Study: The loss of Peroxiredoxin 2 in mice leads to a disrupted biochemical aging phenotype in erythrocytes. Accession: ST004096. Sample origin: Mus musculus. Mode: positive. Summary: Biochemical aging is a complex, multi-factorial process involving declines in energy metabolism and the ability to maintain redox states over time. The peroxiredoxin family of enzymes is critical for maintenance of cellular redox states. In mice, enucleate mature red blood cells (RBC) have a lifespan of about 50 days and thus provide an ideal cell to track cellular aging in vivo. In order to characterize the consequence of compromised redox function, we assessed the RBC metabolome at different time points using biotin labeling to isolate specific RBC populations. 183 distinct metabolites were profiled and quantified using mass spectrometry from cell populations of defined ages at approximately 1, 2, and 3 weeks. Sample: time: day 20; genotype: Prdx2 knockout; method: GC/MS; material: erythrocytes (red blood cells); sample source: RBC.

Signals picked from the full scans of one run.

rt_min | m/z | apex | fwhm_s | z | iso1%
17.84 | 121.0 | 8.2e4 | 2 | - | -
17.85 | 429.5 | 1.0e5 | 1 | - | -
17.85 | 145.7 | 7.8e4 | 1 | - | -
17.85 | 149.1 | 1.5e5 | 2 | - | -
17.85 | 357.2 | 9.0e4 | 3 | - | -
17.86 | 130.9 | 1.1e5 | 2 | - | -
17.86 | 340.2 | 1.4e5 | 4 | - | -
17.86 | 179.2 | 7.5e4 | 5 | - | -
17.86 | 328.0 | 6.5e4 | 5 | - | -
17.87 | 134.1 | 9.7e4 | 1 | - | -
17.87 | 87.3 | 7.5e4 | 1 | - | -
17.87 | 284.1 | 7.4e4 | 3 | - | -
17.88 | 354.3 | 6.3e4 | 2 | - | -
17.88 | 96.2 | 2.3e5 | 5 | - | -
17.88 | 249.1 | 1.2e5 | 4 | - | -
17.88 | 266.1 | 7.5e4 | 2 | - | -
17.89 | 78.1 | 6.4e4 | 3 | - | -
17.89 | 326.4 | 1.2e5 | 1 | - | -
17.89 | 132.2 | 8.6e4 | 2 | - | -
17.90 | 284.2 | 6.6e4 | 2 | - | -
17.90 | 356.7 | 6.6e4 | 2 | - | -
17.90 | 146.7 | 2.8e5 | 2 | - | -
17.90 | 343.1 | 1.5e5 | 4 | - | -
17.90 | 72.1 | 1.5e5 | 2 | - | -
17.91 | 195.1 | 1.0e5 | 1 | - | -
17.91 | 75.2 | 1.2e5 | 2 | - | -
17.91 | 279.8 | 1.2e5 | 5 | - | -
17.91 | 134.7 | 9.6e4 | 2 | - | -
17.91 | 55.1 | 8.5e4 | 1 | - | -
17.92 | 194.1 | 8.6e4 | 3 | - | -
17.92 | 197.2 | 8.5e4 | 3 | - | -
17.92 | 102.9 | 6.8e4 | 2 | - | -
17.93 | 416.2 | 6.9e4 | 2 | - | -
17.93 | 95.3 | 6.9e4 | 2 | - | -
17.94 | 203.9 | 8.7e4 | 2 | - | -
17.94 | 165.1 | 7.1e4 | 3 | - | -
17.95 | 342.5 | 6.6e4 | 2 | - | -
17.96 | 119.1 | 1.0e5 | 1 | - | -
17.96 | 179.2 | 7.2e4 | 2 | - | -
17.96 | 95.9 | 2.6e5 | 6 | - | -
17.96 | 324.4 | 7.2e4 | 3 | - | -
17.96 | 223.0 | 7.5e4 | 2 | - | -
17.97 | 399.1 | 6.5e4 | 1 | - | -
17.97 | 77.9 | 7.9e4 | 2 | - | -
17.97 | 264.7 | 7.4e4 | 2 | - | -
17.98 | 415.0 | 1.2e5 | 1 | - | -
17.98 | 267.2 | 2.1e5 | 3 | - | -
17.98 | 210.1 | 1.2e5 | 1 | - | -
17.98 | 340.2 | 1.0e5 | 1 | - | -
17.98 | 428.4 | 9.5e4 | 1 | - | -
17.99 | 134.6 | 8.1e4 | 2 | - | -
17.99 | 161.1 | 7.7e4 | 3 | - | -
17.99 | 115.0 | 8.2e4 | 2 | - | -
18.00 | 163.0 | 8.3e4 | 3 | - | -
18.00 | 311.2 | 7.0e4 | 1 | - | -
18.00 | 57.2 | 6.5e4 | 3 | - | -
18.01 | 295.1 | 9.6e4 | 2 | - | -
18.01 | 179.2 | 6.6e4 | 2 | - | -
18.02 | 95.6 | 1.6e5 | 1 | - | -
